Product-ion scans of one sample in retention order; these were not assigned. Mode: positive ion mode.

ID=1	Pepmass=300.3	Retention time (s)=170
[68.6 72]
[140.1 95]
[143.1 69]
[163.0 101]
[164.1 70]
[171.1 70]
[172.1 90]
[205.1 82]
[209.2 91]
[221.0 73]
[229.0 82]
[233.2 72]
[241.1 69]
[252.6 73]
[255.2 70]
[257.3 142]
[263.7 72]
[264.2 77]
[271.5 95]
[289.0 70]
[300.2 85]
[300.3 999]
$$$$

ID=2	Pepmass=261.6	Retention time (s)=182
[71.4 64]
[108.0 83]
[135.0 63]
[142.6 55]
[167.6 61]
[180.0 108]
[183.1 999]
[184.1 154]
[185.1 94]
[188.1 56]
[192.9 61]
[216.9 78]
[220.0 59]
[221.5 56]
[224.1 60]
[239.7 64]
[240.0 59]
[240.0 60]
[243.6 70]
[245.0 58]
[252.6 74]
[259.1 56]
$$$$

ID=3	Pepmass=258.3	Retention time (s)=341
[122.4 71]
[187.2 75]
[222.5 82]
[236.9 70]
[239.2 68]
[240.3 71]
[241.4 68]
[247.9 66]
[256.2 68]
[256.3 63]
[256.3 104]
[258.0 90]
[258.3 999]
$$$$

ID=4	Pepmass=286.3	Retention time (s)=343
[103.2 74]
[105.1 65]
[142.2 63]
[163.0 71]
[207.1 63]
[211.0 85]
[220.9 67]
[241.9 65]
[259.9 101]
[262.9 76]
[275.2 85]
[284.3 116]
[286.2 56]
[286.3 999]
$$$$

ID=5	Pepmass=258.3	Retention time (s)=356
[52.8 79]
[74.9 49]
[75.0 50]
[111.1 59]
[113.1 48]
[179.0 64]
[180.0 70]
[184.9 70]
[198.0 51]
[211.1 53]
[218.9 55]
[233.1 64]
[234.9 74]
[236.9 51]
[237.2 48]
[240.3 55]
[241.2 51]
[241.9 60]
[252.9 59]
[256.3 128]
[256.3 275]
[258.3 999]
$$$$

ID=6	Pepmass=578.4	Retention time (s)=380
[141.1 142]
[153.3 62]
[154.1 67]
[196.1 60]
[213.1 54]
[233.0 52]
[250.1 171]
[321.2 54]
[375.3 49]
[443.0 50]
[466.9 49]
[476.4 52]
[476.9 58]
[503.1 50]
[509.2 60]
[536.5 54]
[537.3 83]
[538.4 93]
[559.4 50]
[578.4 999]
[578.5 53]
[578.7 58]
$$$$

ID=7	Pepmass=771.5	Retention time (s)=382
[133.0 81]
[226.9 135]
[272.2 72]
[286.1 83]
[288.9 72]
[336.9 93]
[369.2 89]
[430.9 83]
[600.1 75]
[630.2 101]
[641.8 81]
[651.3 83]
[677.7 87]
[680.7 95]
[695.0 91]
[700.2 72]
[702.9 91]
[705.0 79]
[705.7 81]
[713.8 125]
[719.9 75]
[771.5 999]
$$$$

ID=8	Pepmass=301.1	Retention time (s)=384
[165.1 34]
[217.0 51]
[217.9 40]
[220.9 49]
[245.1 24]
[252.9 36]
[258.3 106]
[281.0 35]
[299.0 42]
[299.1 37]
[299.3 41]
[301.1 999]
$$$$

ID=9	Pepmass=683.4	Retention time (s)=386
[227.0 18]
[265.2 10]
[270.0 11]
[271.2 10]
[287.2 10]
[292.2 13]
[330.3 11]
[404.3 10]
[406.2 11]
[555.7 10]
[558.3 11]
[569.1 12]
[574.8 11]
[586.0 12]
[597.3 16]
[638.1 11]
[665.7 10]
[667.0 11]
[680.5 12]
[681.8 11]
[683.4 999]
[683.6 12]
$$$$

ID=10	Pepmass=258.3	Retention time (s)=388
[105.1 40]
[179.1 37]
[181.0 43]
[216.2 47]
[227.1 53]
[240.3 76]
[245.1 45]
[256.3 91]
[256.3 120]
[258.1 38]
[258.2 42]
[258.3 999]
$$$$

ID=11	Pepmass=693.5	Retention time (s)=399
[91.0 37]
[174.1 36]
[270.0 48]
[292.1 41]
[294.9 47]
[320.9 42]
[321.0 46]
[352.9 37]
[355.2 42]
[357.1 42]
[363.2 49]
[371.0 47]
[409.3 43]
[419.2 32]
[422.9 42]
[492.9 41]
[689.5 30]
[690.0 37]
[693.3 42]
[693.5 999]
[693.8 33]
$$$$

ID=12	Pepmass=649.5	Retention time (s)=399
[159.0 41]
[211.1 48]
[227.0 83]
[360.9 35]
[421.2 38]
[422.9 50]
[467.5 38]
[514.4 38]
[556.8 43]
[604.4 47]
[613.0 38]
[647.4 47]
[649.4 999]
$$$$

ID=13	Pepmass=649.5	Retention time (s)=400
[107.9 32]
[108.0 31]
[133.1 30]
[159.0 50]
[227.0 25]
[252.1 28]
[261.1 27]
[270.3 25]
[271.3 25]
[334.1 26]
[399.1 23]
[432.2 38]
[447.9 26]
[492.5 23]
[501.1 34]
[502.8 30]
[507.2 28]
[565.3 27]
[603.1 25]
[647.4 29]
[649.4 999]
[649.6 25]
$$$$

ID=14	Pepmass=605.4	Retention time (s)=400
[182.2 49]
[207.1 53]
[210.1 50]
[226.9 74]
[265.2 51]
[269.3 44]
[293.2 62]
[332.2 70]
[333.2 75]
[334.2 206]
[335.2 93]
[336.2 52]
[406.9 55]
[421.1 48]
[537.0 44]
[545.4 47]
[601.5 45]
[602.4 99]
[602.6 60]
[603.4 99]
[603.5 145]
[605.4 999]
$$$$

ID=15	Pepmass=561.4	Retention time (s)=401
[139.1 92]
[155.5 86]
[251.1 82]
[253.1 80]
[282.3 72]
[293.2 68]
[362.9 92]
[392.2 94]
[539.3 82]
[559.4 160]
[559.5 98]
[561.4 999]
[561.5 74]
$$$$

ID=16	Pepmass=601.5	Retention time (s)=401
[56.5 131]
[159.0 153]
[206.1 131]
[215.3 128]
[262.1 176]
[262.8 133]
[268.3 179]
[268.3 125]
[291.1 122]
[295.1 122]
[331.2 187]
[332.2 999]
[333.2 500]
[334.2 221]
[334.3 119]
[363.2 125]
[364.2 148]
[534.2 125]
[555.3 125]
[564.4 131]
[584.3 131]
[601.5 514]
$$$$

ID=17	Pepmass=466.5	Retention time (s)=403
[68.5 21]
[156.2 18]
[177.1 19]
[214.3 22]
[243.9 25]
[263.1 21]
[285.1 26]
[302.3 18]
[308.1 20]
[361.2 24]
[399.2 18]
[431.3 30]
[432.3 29]
[449.8 19]
[463.3 147]
[463.8 27]
[463.9 20]
[464.3 180]
[464.4 21]
[466.3 39]
[466.5 999]
[466.7 19]
$$$$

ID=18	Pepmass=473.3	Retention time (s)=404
[189.1 52]
[226.9 39]
[246.9 46]
[361.2 39]
[363.1 37]
[413.2 41]
[438.0 80]
[447.2 42]
[471.1 27]
[471.3 39]
[471.3 41]
[473.3 38]
[473.3 999]
[473.5 39]
$$$$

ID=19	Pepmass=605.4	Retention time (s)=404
[129.0 83]
[254.1 89]
[277.2 78]
[287.2 76]
[341.3 105]
[341.9 80]
[349.2 71]
[362.2 125]
[399.2 94]
[430.9 83]
[471.9 72]
[473.0 67]
[476.3 72]
[534.5 74]
[548.9 67]
[566.9 67]
[602.4 90]
[602.5 76]
[603.2 81]
[603.4 129]
[603.5 69]
[605.4 999]
$$$$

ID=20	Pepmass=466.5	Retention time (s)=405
[120.1 41]
[155.1 34]
[218.1 32]
[242.9 46]
[252.5 31]
[334.1 35]
[355.0 34]
[385.2 41]
[426.1 37]
[450.4 30]
[463.3 84]
[463.8 39]
[464.3 161]
[466.3 54]
[466.5 999]
[466.9 34]
$$$$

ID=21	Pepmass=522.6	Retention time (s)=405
[142.9 43]
[148.9 33]
[227.0 37]
[270.3 49]
[295.2 27]
[382.2 31]
[403.2 27]
[435.2 30]
[447.3 30]
[490.3 30]
[490.8 33]
[501.1 31]
[503.3 43]
[519.3 78]
[519.8 27]
[520.3 27]
[520.5 27]
[520.6 83]
[522.3 76]
[522.6 999]
$$$$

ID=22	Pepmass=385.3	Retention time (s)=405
[48.1 60]
[131.1 56]
[257.2 55]
[284.3 56]
[286.3 74]
[312.3 87]
[318.9 56]
[349.2 53]
[362.1 96]
[385.2 111]
[385.3 999]
[385.5 63]
$$$$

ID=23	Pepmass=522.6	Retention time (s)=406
[235.2 34]
[235.9 33]
[243.1 38]
[253.2 31]
[270.3 55]
[271.3 26]
[301.2 53]
[327.2 42]
[336.4 31]
[385.2 33]
[438.2 32]
[455.2 42]
[519.3 68]
[519.4 30]
[519.8 37]
[520.3 58]
[520.6 43]
[522.4 53]
[522.5 44]
[522.6 999]
[522.8 33]
[522.9 42]
$$$$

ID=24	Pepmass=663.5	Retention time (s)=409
[210.1 82]
[263.1 117]
[306.9 93]
[323.1 77]
[324.4 95]
[335.2 102]
[377.1 97]
[427.1 77]
[439.1 95]
[450.2 86]
[455.9 80]
[460.9 82]
[466.5 77]
[605.9 80]
[628.4 137]
[659.4 80]
[661.4 97]
[661.5 122]
[661.6 97]
[663.3 80]
[663.5 999]
$$$$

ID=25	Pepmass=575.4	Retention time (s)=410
[149.1 56]
[227.0 62]
[247.1 47]
[285.0 51]
[312.2 47]
[333.2 73]
[363.2 49]
[371.2 103]
[374.9 49]
[392.9 53]
[442.9 47]
[498.9 56]
[543.8 52]
[573.4 55]
[573.8 56]
[575.2 45]
[575.4 999]
$$$$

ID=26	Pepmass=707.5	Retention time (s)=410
[184.1 69]
[195.1 75]
[197.1 58]
[227.0 59]
[244.9 63]
[297.2 55]
[301.2 69]
[366.9 53]
[371.2 108]
[380.3 59]
[466.5 76]
[494.6 41]
[495.6 52]
[498.8 73]
[498.9 55]
[553.3 53]
[567.9 84]
[581.8 56]
[703.5 63]
[705.5 67]
[705.6 53]
[707.5 999]
$$$$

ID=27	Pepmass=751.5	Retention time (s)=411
[79.1 108]
[128.9 75]
[161.0 96]
[227.0 100]
[257.2 77]
[356.2 65]
[407.1 80]
[577.5 93]
[616.8 73]
[637.3 77]
[669.5 79]
[681.9 70]
[694.3 80]
[709.1 70]
[709.2 68]
[709.4 753]
[710.4 286]
[711.4 552]
[712.4 321]
[713.4 84]
[751.5 999]
[751.7 82]
$$$$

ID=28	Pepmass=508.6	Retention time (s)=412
[227.0 53]
[233.1 58]
[371.2 88]
[373.2 61]
[389.2 69]
[421.2 75]
[432.8 58]
[439.1 52]
[442.9 82]
[466.5 75]
[475.3 90]
[495.4 55]
[506.6 72]
[508.6 999]
$$$$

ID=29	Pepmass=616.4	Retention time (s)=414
[120.0 132]
[154.0 132]
[159.0 116]
[183.1 125]
[220.1 153]
[230.9 138]
[232.1 204]
[262.1 335]
[263.1 122]
[291.2 138]
[310.3 122]
[315.1 119]
[362.2 999]
[363.2 294]
[430.9 157]
[459.8 144]
[489.3 210]
[502.3 125]
[577.3 128]
[614.4 153]
[616.4 977]
[616.5 128]
$$$$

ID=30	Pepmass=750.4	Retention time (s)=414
[227.0 89]
[237.1 65]
[298.9 58]
[299.1 67]
[364.2 71]
[386.2 68]
[463.2 64]
[494.6 98]
[589.8 64]
[605.6 61]
[611.3 69]
[693.3 67]
[693.4 67]
[695.3 89]
[706.1 59]
[709.4 999]
[710.4 470]
[711.4 307]
[712.4 180]
[713.3 62]
[748.5 62]
[750.5 64]
$$$$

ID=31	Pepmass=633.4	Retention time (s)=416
[210.0 99]
[210.2 86]
[227.0 627]
[251.1 92]
[262.2 125]
[285.1 83]
[362.9 222]
[363.9 102]
[364.2 81]
[371.2 83]
[376.2 97]
[430.9 243]
[463.2 92]
[498.9 136]
[500.9 99]
[506.5 127]
[546.7 92]
[588.4 88]
[630.4 106]
[633.4 999]
[633.5 113]
[633.6 83]
$$$$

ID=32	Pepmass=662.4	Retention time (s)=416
[159.0 56]
[180.1 60]
[183.1 134]
[210.2 75]
[216.9 57]
[253.1 138]
[262.1 194]
[263.1 86]
[320.9 62]
[362.2 237]
[363.2 66]
[382.2 55]
[408.2 173]
[456.8 54]
[489.3 168]
[508.3 56]
[535.3 72]
[617.4 105]
[623.3 57]
[662.3 56]
[662.4 999]
[662.5 55]
$$$$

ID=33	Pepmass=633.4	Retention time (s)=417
[60.1 60]
[130.3 56]
[159.0 176]
[220.9 77]
[227.0 378]
[271.9 62]
[362.9 168]
[390.3 59]
[430.9 56]
[430.9 257]
[482.8 63]
[490.9 60]
[498.9 56]
[533.2 65]
[548.1 59]
[566.9 89]
[566.9 68]
[599.4 63]
[629.9 71]
[631.4 89]
[633.2 59]
[633.4 999]
$$$$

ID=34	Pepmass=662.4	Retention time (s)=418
[210.1 29]
[227.0 18]
[232.1 12]
[238.1 11]
[253.1 48]
[262.1 146]
[263.1 16]
[308.2 12]
[309.2 18]
[362.2 102]
[363.2 50]
[364.2 12]
[377.2 15]
[380.2 17]
[408.2 86]
[409.2 27]
[456.8 11]
[489.3 21]
[507.3 16]
[616.4 11]
[662.2 14]
[662.4 999]
$$$$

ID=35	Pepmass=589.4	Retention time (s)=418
[210.4 84]
[227.0 90]
[252.9 76]
[253.9 72]
[409.1 37]
[456.8 44]
[516.9 53]
[555.3 69]
[555.9 56]
[556.9 88]
[579.2 53]
[585.9 66]
[587.4 55]
[587.5 82]
[587.6 82]
[589.3 96]
[589.4 999]
$$$$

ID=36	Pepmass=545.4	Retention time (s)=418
[135.0 68]
[193.0 69]
[216.9 58]
[251.4 63]
[258.3 61]
[275.2 69]
[305.1 118]
[306.9 73]
[393.8 58]
[448.9 61]
[466.5 58]
[472.4 74]
[499.4 108]
[511.3 68]
[512.8 63]
[542.5 61]
[542.6 58]
[543.4 79]
[545.4 999]
$$$$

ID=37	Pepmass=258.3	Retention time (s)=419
[139.9 41]
[154.2 44]
[189.0 61]
[194.5 58]
[241.1 51]
[256.1 50]
[256.3 999]
[256.3 247]
[256.5 51]
[258.3 708]
$$$$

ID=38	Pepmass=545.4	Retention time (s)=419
[147.1 88]
[163.0 78]
[184.9 64]
[291.2 65]
[305.1 69]
[323.1 67]
[499.4 64]
[502.0 81]
[504.8 64]
[511.3 62]
[515.6 64]
[525.4 67]
[541.8 67]
[543.4 42]
[545.4 999]
$$$$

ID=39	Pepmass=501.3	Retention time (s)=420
[159.0 146]
[184.9 115]
[227.0 381]
[249.1 67]
[280.6 84]
[282.9 77]
[294.9 90]
[362.9 64]
[365.9 60]
[372.2 59]
[386.2 59]
[404.0 42]
[430.9 54]
[431.3 60]
[466.9 65]
[467.8 79]
[498.3 42]
[499.3 67]
[501.1 69]
[501.3 999]
[501.5 94]
$$$$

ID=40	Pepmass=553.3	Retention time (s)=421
[159.0 24]
[217.1 21]
[226.9 35]
[276.2 29]
[314.2 30]
[419.2 114]
[420.2 21]
[455.9 20]
[482.5 28]
[509.3 25]
[510.0 20]
[516.3 23]
[528.0 27]
[529.4 26]
[546.9 28]
[550.7 23]
[550.8 30]
[551.6 22]
[551.6 35]
[552.9 47]
[553.3 999]
[553.4 31]
$$$$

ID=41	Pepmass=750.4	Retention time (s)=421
[159.0 47]
[210.1 26]
[218.1 25]
[227.0 59]
[231.9 29]
[268.3 28]
[402.2 25]
[466.6 26]
[494.6 35]
[597.8 26]
[661.1 33]
[693.3 37]
[695.3 56]
[708.4 26]
[709.4 999]
[710.4 526]
[711.4 426]
[712.4 201]
[713.2 25]
[713.3 33]
[713.4 41]
[750.4 32]
$$$$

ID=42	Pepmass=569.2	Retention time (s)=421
[91.0 83]
[159.0 137]
[161.0 53]
[169.0 45]
[171.7 61]
[175.1 49]
[210.1 54]
[213.7 45]
[226.9 130]
[281.1 60]
[313.3 62]
[326.3 48]
[362.9 193]
[366.4 49]
[430.9 75]
[431.9 51]
[499.9 52]
[534.3 51]
[540.4 65]
[566.6 45]
[569.2 999]
[569.3 75]
$$$$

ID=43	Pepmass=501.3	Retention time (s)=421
[159.0 68]
[159.7 64]
[162.9 88]
[185.9 91]
[193.1 97]
[226.9 577]
[228.0 241]
[252.9 73]
[286.3 130]
[320.9 63]
[321.9 77]
[343.1 75]
[362.9 152]
[388.8 66]
[391.0 68]
[467.8 77]
[498.3 55]
[498.8 71]
[499.3 105]
[501.3 999]
[501.5 52]
$$$$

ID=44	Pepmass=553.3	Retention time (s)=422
[91.0 8]
[159.0 9]
[210.1 9]
[226.9 17]
[295.7 9]
[354.9 9]
[419.2 30]
[440.1 9]
[489.3 12]
[508.5 9]
[519.8 10]
[538.0 10]
[544.6 11]
[550.6 18]
[551.3 17]
[551.5 9]
[551.6 11]
[551.6 9]
[553.1 11]
[553.3 999]
[553.4 11]
[553.6 9]
$$$$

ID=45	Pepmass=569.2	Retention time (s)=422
[144.1 51]
[158.1 40]
[159.0 80]
[162.9 41]
[184.9 41]
[185.1 49]
[227.0 216]
[229.0 39]
[235.1 44]
[286.3 45]
[360.9 44]
[362.9 131]
[363.9 75]
[430.9 45]
[467.5 50]
[520.6 41]
[533.8 44]
[566.6 46]
[567.6 77]
[569.2 999]
[569.3 41]
[569.4 67]
$$$$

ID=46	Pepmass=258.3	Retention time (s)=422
[61.9 38]
[95.1 41]
[103.4 52]
[179.0 41]
[196.1 46]
[207.2 41]
[215.0 44]
[256.3 247]
[256.3 59]
[258.3 999]
$$$$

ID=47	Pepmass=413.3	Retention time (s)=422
[268.3 45]
[271.3 59]
[301.1 48]
[306.9 58]
[314.3 47]
[371.2 52]
[379.2 63]
[394.4 55]
[411.1 54]
[413.3 999]
$$$$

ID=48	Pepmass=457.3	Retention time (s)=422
[227.0 81]
[391.2 101]
[454.4 77]
[454.5 131]
[455.3 55]
[455.5 91]
[457.3 999]
$$$$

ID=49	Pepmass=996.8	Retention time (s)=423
[185.1 77]
[227.0 153]
[228.9 105]
[320.9 84]
[354.9 90]
[362.9 153]
[466.5 999]
[467.5 541]
[468.5 146]
[508.1 92]
[523.2 95]
[540.9 86]
[645.4 75]
[729.8 97]
[813.3 86]
[841.9 80]
[860.5 75]
[870.3 75]
[896.9 84]
[926.9 86]
[993.8 56]
[996.8 80]
$$$$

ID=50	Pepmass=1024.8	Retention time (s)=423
[209.8 58]
[226.9 110]
[288.9 64]
[353.2 73]
[375.6 58]
[420.9 67]
[431.2 79]
[451.2 54]
[494.6 999]
[495.6 284]
[496.6 60]
[497.6 66]
[502.9 69]
[597.2 54]
[633.4 58]
[677.8 58]
[817.6 64]
[845.7 55]
[943.7 58]
[944.8 61]
[992.8 57]
[1024.8 73]
$$$$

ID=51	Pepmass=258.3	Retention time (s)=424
[83.3 41]
[142.0 41]
[154.2 40]
[256.1 41]
[256.3 284]
[256.3 48]
[258.3 999]
$$$$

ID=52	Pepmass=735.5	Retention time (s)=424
[106.9 80]
[226.9 106]
[255.1 106]
[258.8 100]
[308.9 120]
[320.9 80]
[331.9 77]
[362.9 140]
[385.2 82]
[409.2 95]
[413.3 95]
[422.9 89]
[430.9 164]
[433.8 80]
[447.9 86]
[455.8 77]
[495.6 124]
[561.8 75]
[566.9 106]
[733.8 82]
[735.5 999]
[735.7 120]
$$$$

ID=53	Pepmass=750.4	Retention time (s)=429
[184.9 43]
[210.2 47]
[227.0 99]
[229.0 47]
[315.1 43]
[430.9 46]
[466.5 45]
[494.6 45]
[546.3 56]
[678.4 53]
[681.8 43]
[693.3 65]
[694.3 60]
[695.3 60]
[696.3 48]
[709.4 999]
[710.4 456]
[711.4 384]
[712.4 188]
[712.5 48]
[713.4 51]
[750.5 56]
$$$$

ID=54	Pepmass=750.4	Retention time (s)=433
[161.0 17]
[227.0 45]
[362.9 23]
[467.5 19]
[631.7 14]
[653.3 15]
[685.4 14]
[693.3 29]
[694.3 30]
[695.3 23]
[696.4 19]
[709.4 999]
[709.5 14]
[710.2 26]
[710.4 432]
[710.5 14]
[711.4 640]
[712.4 245]
[712.5 16]
[713.4 27]
[714.4 15]
[750.4 32]
$$$$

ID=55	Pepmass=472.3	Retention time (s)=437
[116.1 115]
[159.0 129]
[172.1 100]
[184.9 123]
[195.1 115]
[201.0 115]
[233.2 100]
[242.3 123]
[274.8 115]
[355.0 188]
[385.2 109]
[402.3 103]
[425.3 88]
[426.4 103]
[467.9 138]
[469.5 123]
[469.9 106]
[470.5 117]
[472.1 117]
[472.3 999]
[472.5 235]
$$$$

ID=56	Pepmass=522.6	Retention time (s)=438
[159.0 9]
[184.9 24]
[238.3 10]
[250.9 9]
[270.3 38]
[271.3 15]
[285.0 10]
[310.9 9]
[326.0 9]
[448.0 9]
[451.4 11]
[454.8 10]
[464.5 9]
[489.3 11]
[518.8 12]
[519.3 18]
[520.6 38]
[520.7 10]
[522.2 10]
[522.4 10]
[522.6 999]
[522.7 14]
$$$$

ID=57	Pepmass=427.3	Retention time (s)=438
[66.3 40]
[108.0 54]
[157.0 58]
[159.0 99]
[183.3 47]
[185.9 47]
[210.1 52]
[211.2 58]
[226.8 47]
[227.0 270]
[291.2 48]
[301.1 46]
[394.2 63]
[424.3 43]
[424.8 46]
[425.3 46]
[427.3 999]
[427.7 37]
$$$$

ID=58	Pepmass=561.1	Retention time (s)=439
[188.1 86]
[202.1 76]
[220.0 86]
[227.0 69]
[274.9 71]
[308.2 119]
[313.3 86]
[354.9 74]
[423.2 62]
[425.1 79]
[439.3 84]
[518.2 76]
[526.8 76]
[558.3 64]
[558.9 76]
[559.1 520]
[559.3 103]
[559.4 999]
[559.5 62]
[560.8 69]
[561.1 415]
[561.4 351]
$$$$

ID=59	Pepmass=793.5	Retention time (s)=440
[159.0 86]
[163.1 92]
[201.0 78]
[219.2 76]
[221.2 166]
[232.9 86]
[251.2 147]
[267.2 84]
[286.1 106]
[286.8 82]
[362.9 107]
[378.9 115]
[408.3 125]
[409.3 80]
[410.9 82]
[416.9 80]
[505.1 86]
[709.4 94]
[710.4 106]
[793.5 999]
[793.6 111]
[793.7 78]
$$$$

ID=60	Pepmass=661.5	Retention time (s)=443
[178.1 34]
[223.1 40]
[227.0 40]
[241.9 40]
[255.2 44]
[269.2 42]
[282.4 34]
[320.9 70]
[325.2 35]
[329.0 38]
[346.0 64]
[389.9 45]
[408.2 35]
[495.3 39]
[524.8 41]
[628.4 98]
[628.9 35]
[658.2 36]
[658.4 48]
[658.9 75]
[659.5 62]
[661.4 999]
$$$$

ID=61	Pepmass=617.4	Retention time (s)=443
[146.1 58]
[216.9 46]
[218.8 44]
[229.0 51]
[294.9 43]
[344.8 41]
[437.2 40]
[482.8 42]
[541.3 41]
[559.4 40]
[572.4 41]
[584.4 51]
[585.4 41]
[591.4 48]
[613.5 41]
[613.9 33]
[614.4 56]
[614.9 42]
[615.4 54]
[617.3 41]
[617.4 999]
$$$$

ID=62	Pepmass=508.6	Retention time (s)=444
[116.7 31]
[184.9 30]
[192.9 36]
[221.2 69]
[255.3 32]
[256.3 31]
[257.3 29]
[257.7 29]
[270.0 31]
[283.2 35]
[346.8 33]
[375.3 31]
[405.9 31]
[416.0 31]
[437.2 31]
[453.8 38]
[464.2 31]
[465.4 33]
[476.3 44]
[505.8 43]
[508.6 999]
[508.7 82]
$$$$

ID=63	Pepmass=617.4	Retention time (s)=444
[108.0 58]
[204.1 53]
[277.2 46]
[301.2 98]
[340.4 57]
[362.9 60]
[386.9 46]
[448.3 53]
[522.6 43]
[528.9 57]
[547.3 43]
[547.3 48]
[549.3 51]
[584.4 115]
[584.5 55]
[584.7 45]
[585.4 96]
[614.4 71]
[614.9 45]
[615.4 55]
[617.0 65]
[617.4 999]
$$$$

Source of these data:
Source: Cyanobacteria
MS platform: maXis
Preparation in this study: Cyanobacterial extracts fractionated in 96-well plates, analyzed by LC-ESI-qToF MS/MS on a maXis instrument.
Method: LC-ESI-qToF MS/MS, maXis
Title: Cyanobacteria
